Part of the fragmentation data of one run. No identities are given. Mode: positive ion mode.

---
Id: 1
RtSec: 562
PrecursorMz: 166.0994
moz: [124.087, 166.097, 148.088, 125.088, 125.077, 124.054, 84.043, 123.089]
ab: [999, 974, 106, 70, 63, 37, 34, 33]

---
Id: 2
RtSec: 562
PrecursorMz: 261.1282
moz: [261.129, 90.977, 173.200, 107.061, 194.119, 217.095, 83.048, 138.140, 124.084]
ab: [999, 92, 83, 67, 67, 62, 54, 51, 46]

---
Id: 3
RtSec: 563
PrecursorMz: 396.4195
moz: [396.425, 394.213, 299.120, 172.171, 172.006, 116.107, 252.874, 255.298, 211.041, 335.001, 201.197, 268.054, 228.203, 257.111]
ab: [999, 127, 97, 74, 63, 59, 59, 59, 49, 47, 44, 42, 40, 38]

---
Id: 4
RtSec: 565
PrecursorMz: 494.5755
moz: [98.984, 492.546, 435.365, 119.082, 453.350, 199.171, 85.099, 311.167, 133.022, 457.332, 175.156, 369.012, 190.907, 201.100]
ab: [999, 953, 758, 402, 379, 356, 287, 287, 276, 276, 264, 264, 253, 253]

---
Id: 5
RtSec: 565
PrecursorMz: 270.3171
moz: [270.318, 156.011, 148.089, 230.139, 254.248, 85.102, 101.072, 225.111, 189.082, 229.130]
ab: [999, 90, 82, 81, 58, 44, 38, 38, 36, 35]

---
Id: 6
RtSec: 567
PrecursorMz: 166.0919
moz: [124.087, 125.083, 148.086, 150.069, 84.043]
ab: [999, 113, 74, 44, 38]

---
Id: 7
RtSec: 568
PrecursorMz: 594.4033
moz: [594.405, 310.318, 591.597, 360.259, 553.448, 591.398, 90.977, 345.221, 227.202, 337.227, 353.272, 428.326, 582.490, 255.234]
ab: [999, 219, 111, 74, 72, 72, 70, 68, 64, 64, 62, 60, 57, 55]

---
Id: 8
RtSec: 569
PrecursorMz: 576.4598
moz: [576.463, 574.406, 241.968, 440.715, 284.301, 140.069, 553.372, 573.367, 334.241, 311.283, 455.269, 573.275, 132.095, 381.374]
ab: [999, 196, 101, 93, 89, 84, 81, 81, 69, 62, 62, 60, 57, 57]

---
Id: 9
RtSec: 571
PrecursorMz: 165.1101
moz: [124.087, 165.114, 83.063, 125.078, 148.086, 149.078, 137.110]
ab: [999, 398, 123, 116, 61, 52, 50]

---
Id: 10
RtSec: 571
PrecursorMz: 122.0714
moz: [122.069, 121.077, 122.096, 121.032]
ab: [999, 259, 240, 230]

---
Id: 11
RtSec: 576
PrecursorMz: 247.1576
moz: [124.087, 125.087, 136.062, 161.969, 80.950, 189.114, 204.115, 90.976, 206.141, 178.008, 205.142]
ab: [999, 106, 72, 56, 48, 46, 44, 40, 38, 36, 34]

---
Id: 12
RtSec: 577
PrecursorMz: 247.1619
moz: [124.087, 247.165, 189.116, 198.965, 148.086, 218.099, 149.092, 232.112, 241.932, 189.015, 191.098, 206.135, 165.111]
ab: [999, 166, 132, 82, 69, 52, 50, 50, 42, 40, 40, 34, 31]

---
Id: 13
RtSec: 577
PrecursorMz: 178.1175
moz: [119.053, 121.057, 110.086, 159.965, 176.120, 162.110, 91.055, 136.090, 164.095, 133.077, 135.089]
ab: [999, 323, 303, 303, 293, 272, 262, 262, 222, 212, 202]

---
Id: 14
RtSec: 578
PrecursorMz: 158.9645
moz: [90.977, 115.962, 121.958, 141.093, 143.068]
ab: [999, 102, 82, 76, 76]

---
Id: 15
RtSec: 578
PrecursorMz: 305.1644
moz: [212.236, 303.140, 91.052, 87.043, 170.027, 251.151, 94.055, 213.232, 163.031, 200.109, 113.062, 263.133, 179.977, 214.129]
ab: [999, 890, 671, 468, 468, 453, 375, 375, 343, 343, 328, 312, 297, 281]

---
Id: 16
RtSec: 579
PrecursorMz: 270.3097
moz: [270.313, 230.142, 254.249, 85.099, 122.012, 132.985, 211.026, 213.114, 228.141, 255.132, 86.104, 125.101, 204.074, 145.101]
ab: [999, 59, 56, 47, 46, 36, 35, 33, 31, 31, 29, 29, 28, 27]

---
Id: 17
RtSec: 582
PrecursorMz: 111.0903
moz: [111.091, 94.067]
ab: [999, 54]

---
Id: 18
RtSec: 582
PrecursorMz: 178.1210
moz: [178.123, 119.048, 137.109, 145.082, 147.097, 136.087]
ab: [999, 290, 79, 73, 62, 46]

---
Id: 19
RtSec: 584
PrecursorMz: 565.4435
moz: [565.447, 310.313, 326.267, 563.378, 226.958, 336.935, 121.101, 251.130, 344.281, 327.332, 281.291, 549.550, 127.083, 349.016]
ab: [999, 396, 224, 224, 219, 95, 91, 84, 84, 77, 75, 75, 70, 70]

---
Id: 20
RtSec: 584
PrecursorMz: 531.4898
moz: [531.488, 226.954, 529.373, 361.200, 471.159, 190.895, 251.202, 491.091, 205.064, 526.435, 205.951, 158.961, 307.187, 396.016]
ab: [999, 148, 91, 57, 38, 36, 35, 32, 31, 31, 28, 27, 26, 26]

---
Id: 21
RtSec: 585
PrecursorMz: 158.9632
moz: [90.976, 102.093, 90.907]
ab: [999, 59, 51]

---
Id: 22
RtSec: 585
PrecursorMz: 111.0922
moz: [111.093, 84.045]
ab: [999, 65]

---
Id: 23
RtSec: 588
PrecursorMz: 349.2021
moz: [347.161, 262.126, 99.115, 303.141, 234.956]
ab: [999, 636, 613, 545, 454]

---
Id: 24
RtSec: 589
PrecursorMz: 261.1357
moz: [261.132, 203.094, 189.089, 230.168, 201.116, 245.115]
ab: [999, 58, 44, 42, 36, 28]

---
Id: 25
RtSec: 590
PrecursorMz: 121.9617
moz: [121.965, 103.954]
ab: [999, 142]

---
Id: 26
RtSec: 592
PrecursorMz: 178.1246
moz: [178.124, 119.049, 91.055, 161.071, 137.108]
ab: [999, 215, 104, 65, 47]

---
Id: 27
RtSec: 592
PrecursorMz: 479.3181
moz: [479.319, 124.940, 363.266, 477.472, 101.063, 242.276, 477.263, 98.983, 359.219, 412.928, 209.128, 419.236, 432.348, 341.206]
ab: [999, 110, 84, 72, 65, 65, 65, 62, 58, 58, 55, 55, 55, 53]

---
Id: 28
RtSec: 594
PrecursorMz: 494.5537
moz: [190.864, 453.379, 269.300, 435.002, 492.542, 492.442, 116.993, 90.974, 454.341, 98.985, 159.076, 283.268, 454.944, 147.113]
ab: [999, 999, 945, 945, 945, 891, 810, 729, 729, 702, 702, 675, 648, 621]

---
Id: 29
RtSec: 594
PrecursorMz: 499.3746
moz: [499.373, 133.023, 457.357, 497.236, 158.960, 496.653, 252.875, 439.244, 133.089, 222.979, 100.076, 497.343, 270.106, 184.887]
ab: [999, 146, 139, 139, 132, 125, 121, 114, 108, 101, 97, 97, 90, 83]

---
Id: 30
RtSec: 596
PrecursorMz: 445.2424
moz: [445.243, 443.298, 443.339, 198.099, 399.232, 311.837, 203.962, 442.375, 300.130, 378.054, 158.963, 106.949, 341.185, 400.252]
ab: [999, 711, 392, 160, 156, 97, 94, 90, 87, 87, 83, 80, 76, 73]

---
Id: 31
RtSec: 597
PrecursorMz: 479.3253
moz: [479.323, 311.136, 90.974, 434.260, 476.267, 312.135, 80.947, 283.081, 193.071, 431.353, 435.396, 98.981, 477.275, 206.892]
ab: [999, 198, 135, 115, 99, 92, 86, 76, 73, 73, 73, 69, 69, 66]

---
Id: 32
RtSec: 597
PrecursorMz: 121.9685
moz: [121.969, 83.060, 79.054]
ab: [999, 242, 193]

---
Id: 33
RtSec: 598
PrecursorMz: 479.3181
moz: [479.324, 98.983, 124.936, 99.989, 211.044, 431.374, 302.242, 349.693, 477.312, 218.046, 107.965, 263.960, 301.029, 148.931]
ab: [999, 249, 84, 60, 55, 53, 51, 51, 50, 48, 47, 40, 39, 35]

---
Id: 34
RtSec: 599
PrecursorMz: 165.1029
moz: [124.087, 148.088, 83.063, 125.069, 149.088, 123.076, 95.049, 137.111]
ab: [999, 130, 96, 59, 58, 44, 40, 31]

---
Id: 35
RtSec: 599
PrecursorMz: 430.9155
moz: [226.954, 428.208, 429.288, 90.976, 158.965, 362.157, 219.082, 98.985, 170.028, 216.921, 429.369, 215.039, 336.312, 355.303]
ab: [999, 260, 228, 160, 153, 111, 107, 101, 101, 101, 98, 88, 88, 88]

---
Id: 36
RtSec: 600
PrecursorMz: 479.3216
moz: [479.322, 98.983, 216.922, 476.289, 233.034, 124.931, 169.036, 184.898, 342.781, 245.114, 340.954, 118.085, 145.101, 162.999]
ab: [999, 102, 84, 63, 59, 57, 55, 52, 52, 46, 46, 45, 43, 43]

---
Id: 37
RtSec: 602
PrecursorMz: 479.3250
moz: [479.326, 273.002, 465.375, 238.137, 351.225, 350.966, 98.894, 399.216, 226.952, 311.128, 176.070, 177.040, 354.983, 227.201]
ab: [999, 59, 55, 53, 51, 50, 48, 48, 46, 44, 42, 42, 42, 40]

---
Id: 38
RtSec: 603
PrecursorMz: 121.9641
moz: [121.965, 92.934, 94.064]
ab: [999, 368, 368]

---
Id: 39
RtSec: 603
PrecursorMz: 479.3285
moz: [479.326, 142.947, 226.949, 419.296, 311.132, 477.302, 98.984, 161.084, 205.089, 165.093, 413.115, 434.912, 344.947, 353.281]
ab: [999, 90, 69, 55, 52, 49, 46, 46, 39, 38, 38, 36, 35, 35]

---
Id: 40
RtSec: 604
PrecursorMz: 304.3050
moz: [304.303, 212.242, 190.007, 87.973, 91.054, 147.020, 127.858, 213.253, 214.242, 264.060, 147.083, 172.990, 107.084, 191.070]
ab: [999, 500, 162, 143, 129, 129, 118, 114, 107, 99, 95, 95, 88, 84]

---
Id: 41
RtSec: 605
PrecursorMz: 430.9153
moz: [226.949, 429.280, 428.304, 429.166, 90.977, 259.006, 295.094, 190.025, 202.989, 211.046, 233.028, 167.071, 294.125, 169.028]
ab: [999, 281, 245, 142, 95, 93, 90, 85, 85, 83, 72, 70, 70, 67]

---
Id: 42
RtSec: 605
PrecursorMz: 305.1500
moz: [190.022, 91.053, 168.038, 170.030, 191.020, 212.239, 169.046, 303.138, 80.948, 101.044, 178.978, 216.121, 215.007, 147.016]
ab: [999, 906, 579, 560, 542, 355, 299, 299, 261, 243, 243, 243, 205, 196]

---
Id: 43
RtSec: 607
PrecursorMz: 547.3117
moz: [479.324, 545.363, 480.327, 481.329, 545.403, 195.127, 435.105, 545.515, 294.271, 298.017, 365.996, 468.839, 477.010, 460.936]
ab: [999, 209, 153, 93, 88, 83, 74, 70, 65, 60, 60, 58, 58, 56]

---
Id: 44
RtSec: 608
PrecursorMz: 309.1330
moz: [309.131, 226.946, 157.035, 175.039, 270.277, 145.105, 307.247, 80.946, 241.997, 268.132, 268.256, 307.158, 165.923, 239.152]
ab: [999, 121, 100, 97, 70, 67, 67, 64, 61, 61, 54, 54, 51, 48]

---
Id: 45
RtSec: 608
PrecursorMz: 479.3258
moz: [479.325, 311.145, 272.975, 328.998, 274.116, 477.290, 236.986, 419.226, 436.888, 179.103, 195.968, 204.148, 408.943, 477.248]
ab: [999, 142, 113, 54, 50, 46, 44, 42, 42, 36, 35, 35, 35, 35]

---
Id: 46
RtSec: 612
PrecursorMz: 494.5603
moz: [494.566, 158.963, 116.985, 226.966, 337.238, 244.014, 161.022, 447.216, 358.942, 491.925, 309.939, 190.022, 291.989, 326.878]
ab: [999, 72, 41, 41, 41, 39, 35, 35, 33, 32, 29, 28, 28, 28]

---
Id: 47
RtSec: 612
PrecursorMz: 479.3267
moz: [479.321, 311.138, 216.917, 87.044, 241.971, 98.979, 268.954, 331.952, 414.310, 152.965, 271.318, 477.419, 158.965, 204.984]
ab: [999, 101, 79, 64, 62, 54, 48, 48, 48, 46, 43, 41, 39, 39]

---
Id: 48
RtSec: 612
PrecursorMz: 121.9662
moz: [121.968, 122.097, 122.073]
ab: [999, 704, 229]

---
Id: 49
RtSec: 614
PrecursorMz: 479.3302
moz: [311.130, 98.983, 256.285, 168.039, 412.966, 413.226, 203.009, 185.121, 297.075, 280.979, 247.891, 124.937, 168.881, 162.995]
ab: [999, 897, 661, 593, 593, 542, 508, 491, 474, 457, 423, 389, 389, 373]

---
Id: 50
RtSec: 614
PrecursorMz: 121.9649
moz: [121.967, 122.078, 122.093, 121.072, 122.060, 121.093]
ab: [999, 729, 576, 494, 317, 282]

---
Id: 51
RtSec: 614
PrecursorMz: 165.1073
moz: [124.087, 148.090, 83.060, 124.041, 161.987, 138.095, 122.095, 148.137, 125.081, 123.083, 138.053, 84.048, 147.094, 149.067]
ab: [999, 259, 236, 86, 80, 78, 59, 59, 57, 55, 53, 50, 50, 38]

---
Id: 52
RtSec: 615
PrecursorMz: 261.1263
moz: [90.977, 167.843, 158.973, 125.036, 105.002, 134.076, 180.139, 178.093, 259.021, 245.151]
ab: [999, 666, 632, 533, 433, 433, 433, 333, 333, 283]

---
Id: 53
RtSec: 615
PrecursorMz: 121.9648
moz: [121.964, 81.043]
ab: [999, 150]

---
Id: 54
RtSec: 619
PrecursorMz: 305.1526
moz: [170.029, 168.039, 91.055, 190.018, 155.965, 151.013, 212.239, 258.003, 285.173, 80.049, 136.113, 244.074, 303.174, 92.057]
ab: [999, 713, 593, 553, 285, 227, 196, 174, 156, 152, 152, 152, 129, 125]

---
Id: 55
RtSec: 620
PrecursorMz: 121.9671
moz: [121.965, 95.048]
ab: [999, 238]

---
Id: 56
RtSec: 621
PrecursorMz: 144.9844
moz: [121.966, 144.981, 131.962]
ab: [999, 400, 248]

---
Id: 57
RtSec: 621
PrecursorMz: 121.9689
moz: [122.096, 121.956, 122.077, 121.067]
ab: [999, 517, 229, 144]

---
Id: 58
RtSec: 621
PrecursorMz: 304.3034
moz: [304.300, 190.016, 91.055, 151.015, 168.038, 212.240, 233.122, 155.964, 133.067, 86.054, 169.033, 159.967, 191.023, 147.017]
ab: [999, 231, 210, 145, 142, 124, 91, 84, 81, 76, 68, 66, 61, 58]

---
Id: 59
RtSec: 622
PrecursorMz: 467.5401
moz: [467.539, 87.045, 187.142, 87.978, 245.063, 90.959, 283.176, 147.013, 407.228, 465.180, 232.908, 419.237, 421.213, 104.012]
ab: [999, 164, 146, 138, 116, 112, 112, 108, 103, 103, 99, 99, 99, 95]

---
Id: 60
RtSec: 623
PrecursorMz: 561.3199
moz: [561.323, 559.380, 559.521, 515.314, 90.980, 258.014, 104.008, 559.432, 190.023, 306.896, 559.099, 155.077, 158.951, 200.957]
ab: [999, 763, 739, 271, 115, 104, 101, 99, 88, 88, 88, 85, 82, 74]

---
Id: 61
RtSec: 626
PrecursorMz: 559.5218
moz: [559.516, 515.324, 245.085, 556.456, 226.947, 542.203, 543.417, 491.014, 557.389, 354.990, 206.969, 436.082, 261.178, 389.043]
ab: [999, 47, 40, 40, 39, 39, 36, 35, 35, 33, 32, 31, 30, 30]

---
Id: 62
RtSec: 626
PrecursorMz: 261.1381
moz: [203.111, 246.109, 90.973, 125.031, 158.965, 259.108, 139.978]
ab: [999, 870, 806, 806, 774, 741, 677]

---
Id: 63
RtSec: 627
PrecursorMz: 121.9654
moz: [121.966, 122.068, 122.095, 121.088]
ab: [999, 793, 720, 353]

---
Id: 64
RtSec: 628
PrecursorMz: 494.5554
moz: [226.953, 492.552, 274.943, 437.200, 177.058, 194.998, 489.846, 492.420, 219.040, 270.323, 362.880, 491.307, 337.708, 239.987]
ab: [999, 999, 891, 810, 756, 756, 729, 729, 702, 702, 675, 675, 648, 621]

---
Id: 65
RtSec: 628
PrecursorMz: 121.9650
moz: [121.965, 79.060, 83.058]
ab: [999, 250, 216]

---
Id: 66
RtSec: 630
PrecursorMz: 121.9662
moz: [121.967, 122.097]
ab: [999, 232]

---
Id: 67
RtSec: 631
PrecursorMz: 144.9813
moz: [121.966, 144.982, 131.961]
ab: [999, 327, 324]

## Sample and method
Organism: Homo sapiens
Acquired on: maXis impact HD
Sample: material: stool (fecal swab); method: reverse-phase C18 LC-MS, maXis Impact HD qTOF; extract: 90% ethanol-water
Title: American Gut Phase 1 - Metabolomics
Keywords: human, stool, fecal, metabolome
Accession: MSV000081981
